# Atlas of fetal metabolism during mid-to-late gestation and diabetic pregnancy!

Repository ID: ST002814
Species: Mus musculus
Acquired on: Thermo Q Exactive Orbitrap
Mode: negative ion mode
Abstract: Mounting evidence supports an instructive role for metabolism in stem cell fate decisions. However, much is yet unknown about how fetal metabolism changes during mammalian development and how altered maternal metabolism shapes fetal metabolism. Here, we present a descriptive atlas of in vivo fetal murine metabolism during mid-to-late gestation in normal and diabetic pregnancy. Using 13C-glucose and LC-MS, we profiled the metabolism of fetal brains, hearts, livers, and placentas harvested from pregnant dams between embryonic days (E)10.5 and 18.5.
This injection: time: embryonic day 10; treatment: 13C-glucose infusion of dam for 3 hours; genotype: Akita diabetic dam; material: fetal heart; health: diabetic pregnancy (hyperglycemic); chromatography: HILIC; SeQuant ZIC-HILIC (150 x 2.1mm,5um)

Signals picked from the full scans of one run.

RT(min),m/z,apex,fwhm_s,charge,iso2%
9.69,133.032,2.7e4,13,-,-
9.69,295.085,2.3e4,13,-,-
9.69,508.997,2.2e4,20,-,-
9.69,250.855,2.2e4,37,-,-
9.69,238.010,2.1e4,13,-,-
9.69,189.039,2.1e4,17,-,-
9.69,112.998,2.0e4,57,-,-
9.69,819.921,1.9e4,40,-,-
9.74,265.042,4.8e5,17,-,-
9.74,356.998,4.2e5,20,1,25
9.74,505.987,2.8e5,27,1,10
9.74,262.032,2.4e5,17,1,29
9.74,363.019,2.2e5,20,-,-
9.74,196.894,2.0e5,40,-,-
9.74,154.997,1.9e5,27,-,-
9.74,454.975,1.3e5,20,1,28
9.74,360.008,1.3e5,20,-,-
9.74,179.009,1.1e5,40,-,-
9.74,460.995,7.5e4,20,-,-
9.74,317.098,6.2e4,17,-,-
9.74,407.009,6.1e4,20,-,-
9.74,231.086,6.0e4,23,-,-
9.74,527.955,5.4e4,27,1,-
9.74,415.075,4.8e4,17,-,-
9.74,574.934,4.1e4,17,-,-
9.74,362.015,3.9e4,20,-,-
9.74,457.985,3.7e4,17,-,-
9.74,263.475,3.3e4,27,-,-
9.74,230.996,3.0e4,16,-,-
9.74,426.022,2.8e4,30,-,-
9.74,467.043,2.4e4,13,-,-
9.74,552.951,2.2e4,13,-,-
9.74,251.040,2.2e4,17,-,-
9.74,215.993,2.0e4,16,-,-
9.74,296.964,1.8e4,13,-,-
9.80,155.008,2.0e5,20,-,-
9.80,111.007,4.9e4,60,-,-
9.80,103.997,4.9e4,173,-,-
9.80,476.957,3.8e4,17,-,-
9.80,179.020,3.3e4,37,-,-
9.80,580.954,2.4e4,13,-,-
9.80,226.010,1.8e4,14,-,-
9.80,205.034,1.5e4,30,-,-
9.80,265.010,1.3e4,37,-,-
9.85,225.014,3.5e5,23,1,5
9.85,136.014,2.8e5,24,-,-
9.85,209.019,1.7e5,20,-,-
9.85,208.024,1.2e5,20,-,-
9.85,274.140,1.1e5,20,-,-
9.85,532.840,1.0e5,54,-,-
9.85,165.029,7.8e4,24,-,-
9.85,187.994,7.0e4,21,-,-
9.85,306.996,6.4e4,20,-,-
9.85,349.053,5.0e4,27,-,-
9.85,177.980,3.6e4,21,-,-
9.85,352.889,3.5e4,47,-,-
9.85,236.902,3.5e4,57,-,-
9.85,302.146,3.5e4,14,-,-
9.85,306.001,3.2e4,14,-,-
9.85,137.034,2.9e4,47,-,-
9.85,164.034,2.9e4,43,-,-
9.85,721.944,2.4e4,50,-,-
9.85,121.039,2.4e4,67,-,-
9.85,447.030,2.3e4,13,-,-
9.85,257.020,2.2e4,31,-,-
9.85,182.899,2.2e4,27,-,-
9.85,171.003,2.1e4,17,-,-
9.85,246.999,1.9e4,30,-,-
9.85,185.027,1.8e4,57,-,-
9.85,252.014,1.7e4,23,-,-
9.85,121.024,1.6e4,353,-,-
9.85,309.060,1.6e4,54,-,-
9.91,254.912,2.4e5,44,-,-
9.91,118.997,1.4e5,24,-,-
9.91,207.004,1.2e5,57,-,-
9.91,184.984,1.2e5,21,-,-
9.91,149.008,5.5e4,24,-,-
9.91,282.962,3.3e4,17,-,-
9.91,232.901,2.9e4,44,-,-
9.91,623.968,2.7e4,50,-,-
9.91,224.031,2.7e4,24,-,-
9.91,450.826,2.1e4,14,-,-
9.91,750.774,2.0e4,34,-,-
9.91,311.061,1.8e4,14,-,-
9.97,401.059,3.3e5,14,-,-
9.97,303.083,3.3e5,17,1,-
9.97,222.999,1.4e5,21,-,-
9.97,336.886,1.1e5,37,-,-
9.97,224.019,1.1e5,24,-,-
9.97,215.055,1.1e5,21,-,-
9.97,434.863,1.0e5,41,-,-
9.97,249.014,6.0e4,44,-,-
9.97,223.024,5.2e4,24,-,-
9.97,285.072,4.9e4,14,-,-
9.97,252.951,4.7e4,14,-,-
9.97,180.004,4.1e4,27,-,-
9.97,220.899,3.9e4,30,-,-
9.97,428.015,3.6e4,34,-,-
9.97,330.869,3.5e4,44,-,-
9.97,454.837,3.5e4,44,-,-
9.97,525.992,3.0e4,41,-,-
9.97,554.822,2.8e4,27,-,-
9.97,652.799,2.8e4,37,-,-
9.97,456.845,2.6e4,21,-,-
9.97,358.868,2.3e4,17,-,-
9.97,254.875,2.1e4,21,-,-
9.97,274.010,2.1e4,60,-,-
9.97,216.915,1.9e4,34,-,-
9.97,352.851,1.8e4,14,-,-
9.97,250.994,1.8e4,23,-,-
9.97,231.015,1.7e4,24,-,-
9.97,186.014,1.5e4,14,-,-
9.97,247.010,1.5e4,27,-,-
9.97,548.807,1.5e4,24,-,-
9.97,85.003,1.4e4,350,-,-
9.97,184.060,1.4e4,31,-,-
9.97,255.912,1.4e4,17,-,-
9.97,134.924,1.2e4,24,-,-
10.03,182.008,5.0e5,21,1,-
10.03,326.980,2.9e5,17,-,-
10.03,168.980,2.2e5,17,-,-
10.03,154.974,1.6e5,17,-,-
10.03,338.065,1.4e5,17,-,-
10.03,409.007,1.0e5,17,-,-
10.03,281.069,1.0e5,17,-,-
10.03,190.035,8.0e4,17,-,-
10.03,146.044,8.0e4,17,-,-
10.03,424.957,7.8e4,14,-,-
10.03,288.083,7.1e4,17,-,-
10.03,238.909,5.9e4,31,-,-
10.03,158.943,5.7e4,27,-,-
10.03,210.991,5.4e4,27,-,-
10.03,213.014,5.0e4,31,-,-
10.03,178.013,4.1e4,24,-,-
10.03,121.003,3.6e4,17,-,-
10.03,286.012,3.2e4,34,-,-
10.03,162.985,2.9e4,14,-,-
10.03,356.861,2.7e4,30,-,-
10.03,217.034,2.7e4,27,-,-
10.03,260.892,2.3e4,21,-,-
10.03,233.029,2.1e4,27,-,-
10.03,156.980,2.1e4,14,-,-
10.03,142.979,1.9e4,31,-,-
10.03,122.966,1.8e4,24,-,-
10.03,187.024,1.6e4,24,-,-
10.03,156.947,1.5e4,21,-,-
10.03,141.091,1.5e4,173,-,-
10.09,249.999,9.6e4,21,-,-
10.09,154.013,7.0e4,17,-,-
10.09,213.003,6.8e4,24,-,-
10.09,356.968,5.2e4,14,-,-
10.09,298.045,3.7e4,21,-,-
10.09,206.031,2.4e4,27,-,-
10.09,493.999,2.2e4,17,-,-
10.09,247.082,2.1e4,17,-,-
10.09,245.066,2.0e4,24,-,-
10.09,192.918,1.6e4,27,-,-
10.09,206.045,1.6e4,17,-,-
10.15,298.962,2.8e5,20,1,-
10.15,289.067,2.0e5,17,-,-
10.15,209.029,1.7e5,27,1,-
10.15,387.044,7.9e4,14,-,-
10.15,182.934,7.7e4,34,-,-
10.15,165.039,6.9e4,24,-,-
10.15,217.071,6.8e4,20,-,-
10.15,307.150,5.2e4,34,-,-
10.15,271.056,4.2e4,17,-,-
10.15,250.021,2.7e4,20,-,-
10.15,219.014,2.6e4,14,-,-
10.15,270.061,2.2e4,24,-,-
10.15,136.963,1.7e4,17,-,-
10.15,107.049,1.6e4,473,-,-
10.15,144.029,1.6e4,17,-,-
10.15,163.075,1.4e4,186,-,-
10.15,254.248,1.2e4,243,-,-
10.20,305.068,4.2e5,17,2,-
10.20,709.118,2.1e5,17,1,13
10.20,633.125,7.0e4,17,-,-
10.20,731.101,6.2e4,17,-,-
10.20,99.988,5.8e4,20,-,-
10.20,807.096,5.1e4,13,-,-
10.20,328.905,5.0e4,17,-,-
10.20,829.078,4.4e4,13,-,-
10.20,253.981,3.1e4,17,-,-
10.20,236.023,2.5e4,13,-,-
10.20,150.961,2.3e4,17,-,-
10.20,198.991,2.1e4,17,-,-
10.20,251.055,1.6e4,13,-,-
10.26,200.964,4.6e5,17,-,-
10.26,156.004,3.2e5,24,-,-
10.26,88.977,3.0e5,13,-,-
10.26,208.946,3.0e5,17,-,-
10.26,110.968,2.4e5,17,-,-
10.26,306.923,2.0e5,13,-,-
10.26,112.987,1.5e5,17,-,-
10.26,112.014,1.5e5,20,-,-
10.26,88.997,1.4e5,13,-,-
10.26,210.971,1.0e5,13,-,-
10.26,181.024,1.0e5,63,-,-
10.26,198.014,9.7e4,17,-,-
10.26,154.024,6.9e4,20,-,-
10.26,228.920,6.3e4,20,-,-
10.26,426.882,5.2e4,13,-,-
10.26,88.975,5.0e4,17,-,-
10.26,254.981,4.7e4,27,-,-
10.26,288.949,4.5e4,13,-,-
10.26,209.975,2.9e4,13,-,-
10.26,308.899,2.2e4,13,-,-
10.26,322.888,1.9e4,13,-,-
10.26,105.934,1.5e4,20,-,-
10.31,314.895,1.5e5,17,-,-
10.31,220.938,1.3e5,20,-,-
10.31,300.075,1.1e5,17,-,-
10.31,201.135,7.7e4,23,-,-
10.31,178.982,5.1e4,17,-,-
10.31,588.073,4.9e4,17,-,-
10.31,144.944,3.6e4,13,-,-
10.31,96.979,3.4e4,36,-,-
10.31,128.966,2.9e4,17,-,-
10.31,180.980,2.8e4,50,-,-
10.31,224.910,2.8e4,17,-,-
10.31,184.934,2.6e4,64,-,-
10.31,132.994,2.0e4,13,-,-
10.31,121.014,2.0e4,27,-,-
10.31,233.019,1.9e4,30,-,-
10.31,434.851,1.7e4,31,-,-
10.31,184.893,1.6e4,88,-,-
10.31,150.969,1.4e4,17,-,-
10.37,88.996,3.0e5,13,-,-
10.37,208.936,2.9e5,13,-,-
10.37,298.953,2.4e5,13,-,-
10.37,88.984,1.5e5,16,-,-
10.37,182.991,8.5e4,54,-,-
10.37,88.990,6.5e4,20,-,-
10.37,610.111,5.8e4,20,-,-
10.37,186.955,4.7e4,26,-,-
10.37,88.992,3.9e4,20,-,-
10.37,150.987,3.2e4,23,-,-
10.37,304.552,3.2e4,20,-,-
10.37,184.988,3.1e4,149,-,-
10.37,186.991,2.8e4,27,-,-
10.37,328.885,2.4e4,16,-,-
10.37,99.007,2.1e4,64,-,-
10.37,243.894,1.7e4,20,-,-
10.37,170.992,1.7e4,23,-,-
10.37,297.242,1.5e4,203,-,-
10.42,194.958,1.9e5,26,-,-
10.42,96.962,1.2e5,26,-,-
10.42,96.984,7.9e4,10,-,-
10.42,79.955,6.7e4,16,-,-
10.42,238.933,5.2e4,13,-,-
10.42,258.919,4.3e4,16,-,-
10.42,261.072,3.3e4,16,-,-
10.42,96.972,3.1e4,36,-,-
10.42,334.869,2.5e4,29,-,-
10.42,139.969,2.0e4,23,-,-
10.42,196.953,1.6e4,20,-,-
10.48,194.916,1.8e5,13,-,-
10.48,88.977,1.6e5,26,-,-
10.48,264.942,1.4e5,23,-,-
10.48,166.974,1.3e5,20,1,-
10.48,96.955,1.3e5,23,-,-
10.48,195.000,1.3e5,13,-,-
10.48,96.933,1.1e5,26,-,-
10.48,412.852,8.9e4,20,-,-
10.48,194.963,8.5e4,16,-,-
10.48,267.952,6.8e4,20,-,-
10.48,198.003,6.7e4,39,-,-
10.48,201.039,6.6e4,23,-,-
10.48,88.965,6.5e4,16,-,-
10.48,169.984,6.1e4,20,-,-
10.48,194.889,5.6e4,20,-,-
10.48,96.946,5.3e4,20,-,-
10.48,194.908,4.8e4,16,-,-
10.48,96.953,4.0e4,23,-,-
10.48,159.065,3.2e4,149,-,-
10.48,292.903,2.9e4,20,-,-
10.48,138.951,2.7e4,20,-,-
10.48,276.987,2.6e4,20,-,-
10.48,176.925,2.6e4,20,-,-
10.48,250.144,1.9e4,71,-,-
10.48,269.211,1.7e4,153,-,-
10.48,226.953,1.6e4,95,-,-
10.48,180.065,1.4e4,159,-,-
10.53,176.916,2.1e5,20,-,-
10.53,406.014,2.0e5,20,1,12
10.53,97.958,1.9e5,20,-,-
10.53,292.894,1.6e5,16,-,-
10.53,218.904,1.5e5,23,-,-
10.53,316.871,1.2e5,20,-,-
10.53,434.823,1.1e5,13,-,-
10.53,412.841,1.1e5,13,-,-
10.53,503.981,1.1e5,20,-,-
10.53,330.841,1.1e5,20,-,-
10.53,182.971,8.9e4,318,-,-
10.53,79.956,8.0e4,16,-,-
10.53,203.055,6.7e4,20,-,-
10.53,428.816,6.4e4,16,-,-
10.53,254.893,5.4e4,16,-,-
10.53,198.926,4.7e4,20,-,-
10.53,525.962,3.9e4,20,-,-
10.53,414.838,3.7e4,20,-,-
10.53,218.912,3.4e4,26,-,-
10.53,197.921,2.8e4,20,-,-
10.53,526.795,2.6e4,16,-,-
10.53,390.870,2.5e4,13,-,-
10.53,548.766,2.3e4,13,-,-
10.53,178.911,2.0e4,13,-,-
10.53,145.122,1.8e4,214,-,-
10.53,169.086,1.7e4,139,-,-
10.53,332.846,1.6e4,13,-,-
10.53,236.173,1.6e4,333,-,-
10.53,374.852,1.4e4,23,-,-
10.59,336.858,3.4e5,20,-,-
10.59,232.882,1.1e5,29,-,-
10.59,456.805,7.7e4,16,-,-
10.59,330.850,7.4e4,23,-,-
10.59,182.897,4.9e4,54,-,-
10.59,338.853,4.2e4,23,-,-
10.59,352.832,4.0e4,23,-,-
10.59,554.783,3.3e4,20,-,-
10.59,217.908,3.3e4,20,-,-
10.59,427.995,3.2e4,23,-,-
10.59,316.880,2.9e4,23,-,-
10.59,232.873,2.8e4,20,-,-
10.59,254.990,2.3e4,16,-,-
10.59,247.056,2.3e4,16,-,-
10.59,450.798,2.3e4,13,-,-
10.59,127.075,2.0e4,489,-,-
10.59,134.914,2.0e4,26,-,-
10.59,120.936,1.8e4,23,-,-
10.59,436.819,1.8e4,13,-,-
10.59,454.818,1.8e4,16,-,-
10.59,233.066,1.7e4,26,-,-
10.59,512.812,1.7e4,20,-,-
10.59,352.870,1.6e4,13,-,-
10.59,230.985,1.6e4,302,-,-
10.59,276.841,1.5e4,13,-,-
10.64,118.941,2.5e5,33,-,-
10.64,308.047,1.8e5,33,1,10
10.64,314.885,1.3e5,29,-,-
10.64,96.970,1.2e5,26,-,-
10.64,166.997,1.1e5,19,-,-
10.64,158.008,1.1e5,19,-,-
10.64,182.955,6.9e4,90,-,-
10.64,86.023,6.8e4,19,-,-
10.64,434.835,6.1e4,23,-,-
10.64,152.916,4.6e4,29,-,-
10.64,238.891,3.9e4,19,-,-
10.64,197.008,3.7e4,26,-,-
10.64,532.811,2.5e4,20,-,-
10.64,190.965,2.4e4,16,-,-
10.64,136.939,2.3e4,26,-,-
10.64,196.885,2.3e4,19,-,-
10.64,180.941,1.5e4,16,-,-
10.70,224.019,9.4e4,23,-,-
10.70,336.867,8.6e4,16,-,-
10.70,254.903,8.3e4,33,-,-
10.70,330.860,2.6e4,16,-,-
10.70,231.050,2.3e4,43,-,-
10.70,214.964,2.0e4,13,-,-
10.70,213.077,1.8e4,486,-,-
10.70,194.008,1.4e4,13,-,-
10.70,338.862,1.3e4,13,-,-
10.75,216.918,2.9e5,20,-,-
10.75,314.895,2.0e5,17,-,-
10.75,131.033,1.8e5,20,-,-
10.75,174.936,1.1e5,23,-,-
10.75,180.004,7.9e4,17,-,-
10.75,277.972,6.6e4,10,-,-
10.75,238.900,6.3e4,20,-,-
10.75,158.933,4.6e4,20,-,-
10.75,272.914,4.3e4,13,-,-
10.75,288.986,3.6e4,13,-,-
10.75,292.913,3.6e4,23,-,-
10.75,182.996,3.3e4,46,-,-
10.75,354.060,3.2e4,17,-,-
10.75,412.861,2.3e4,29,-,-
10.75,442.015,2.2e4,24,-,-
10.75,254.865,2.0e4,13,-,-
10.75,330.029,1.9e4,13,-,-
10.75,322.982,1.9e4,29,-,-
10.75,485.969,1.4e4,20,-,-
10.75,121.032,1.3e4,52,-,-
10.80,136.014,3.1e5,20,1,-
10.80,85.028,1.3e5,24,-,-
10.80,176.018,1.1e5,17,-,-
10.80,482.960,7.6e4,27,1,24
10.80,336.877,7.2e4,20,-,-
10.80,181.013,6.3e4,20,-,-
10.80,412.870,4.4e4,24,-,-
10.80,182.929,2.8e4,107,-,-
10.80,182.946,2.7e4,91,-,-
10.80,458.086,2.6e4,17,-,-
10.80,358.857,2.3e4,38,-,-
10.80,196.940,2.2e4,43,-,-
10.80,182.020,2.1e4,13,-,-
10.80,260.882,2.0e4,13,-,-
10.80,183.988,1.6e4,17,-,-
10.80,504.929,1.4e4,20,-,-
